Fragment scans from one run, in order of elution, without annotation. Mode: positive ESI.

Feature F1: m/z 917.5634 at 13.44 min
strong (>30%): 639.2805 621.2701 561.2511
medium (5-30%): 899.5695 638.2752 623.3511 623.2502 589.2464 571.2404 551.2679 545.2568 530.2300 500.2224 91.9041

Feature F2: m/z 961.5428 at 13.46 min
strong (>30%): 539.2420
medium (5-30%): 893.5558 619.2275 615.2552 561.2238
weak (<5%): 915.5312 560.2169 538.2344 510.2053

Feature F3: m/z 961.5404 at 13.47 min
strong (>30%): 539.2420
medium (5-30%): 915.5314 893.5545 615.2582 561.2238
weak (<5%): 619.2280 605.2131 538.2353 510.2035

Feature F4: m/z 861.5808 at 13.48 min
strong (>30%): 861.5851 583.2916
medium (5-30%): 582.2837 551.2642 536.2412 509.2554 495.2371 75.0445
weak (<5%): 332.1501 293.9477 131.0017

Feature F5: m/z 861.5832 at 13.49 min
strong (>30%): 861.5874 583.2914
medium (5-30%): 582.2806 551.2659 537.2482 536.2424 509.2579 495.2390 463.2139 435.2164
weak (<5%): 812.9662 800.8589 510.2619 75.0443

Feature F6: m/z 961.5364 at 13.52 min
strong (>30%): 539.2422
medium (5-30%): 893.5581 619.2289 615.2583 561.2241
weak (<5%): 915.5465 605.2121 510.2042

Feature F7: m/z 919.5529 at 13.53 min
strong (>30%): 641.2614 553.2447
medium (5-30%): 609.2328 581.2407 554.2540 553.3311
weak (<5%): 623.2571 568.0318 552.6038 525.2457 482.2339 376.6514 191.0862

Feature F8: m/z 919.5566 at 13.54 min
strong (>30%): 553.2438
medium (5-30%): 641.2604 623.2490 554.2507 549.2109 91.9041
weak (<5%): 575.9673 539.2261 525.2443 521.2131 332.2420

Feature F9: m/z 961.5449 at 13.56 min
strong (>30%): 539.2419
medium (5-30%): 893.5547 561.2236
weak (<5%): 915.5391 619.2285 615.2553 605.2136 538.2352 510.2060

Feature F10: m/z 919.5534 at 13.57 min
strong (>30%): 553.2443
medium (5-30%): 919.5421 641.2609 609.2351 581.2341 554.2507 553.3304 525.2521 481.2249
weak (<5%): 857.8981 448.2298 331.3431 255.8962 239.1852

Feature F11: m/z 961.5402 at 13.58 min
strong (>30%): 539.2418
medium (5-30%): 893.5486 615.2553 561.2242
weak (<5%): 915.5417 834.9915 619.2329 605.2170 560.2178 510.2025 91.9049

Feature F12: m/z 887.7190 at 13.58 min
strong (>30%): 609.2721 549.2493 323.2208
medium (5-30%): 631.4515 617.4752 606.9708 595.5042 550.2508 349.3842 131.0313 95.0855 85.1006

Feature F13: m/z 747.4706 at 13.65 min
strong (>30%): 611.4989 329.2429
medium (5-30%): 327.2267
weak (<5%): 703.8829 679.4875 659.3417 545.6500 247.9740

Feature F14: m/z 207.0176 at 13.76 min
strong (>30%): 133.9747 115.9641
medium (5-30%): 184.0016 165.9910 156.9908 116.9719
weak (<5%): 207.0174 165.1135

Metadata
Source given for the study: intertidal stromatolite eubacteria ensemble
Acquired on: Q Exactive
Preparation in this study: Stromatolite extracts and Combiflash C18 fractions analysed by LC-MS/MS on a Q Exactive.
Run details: setting: intertidal pool
Data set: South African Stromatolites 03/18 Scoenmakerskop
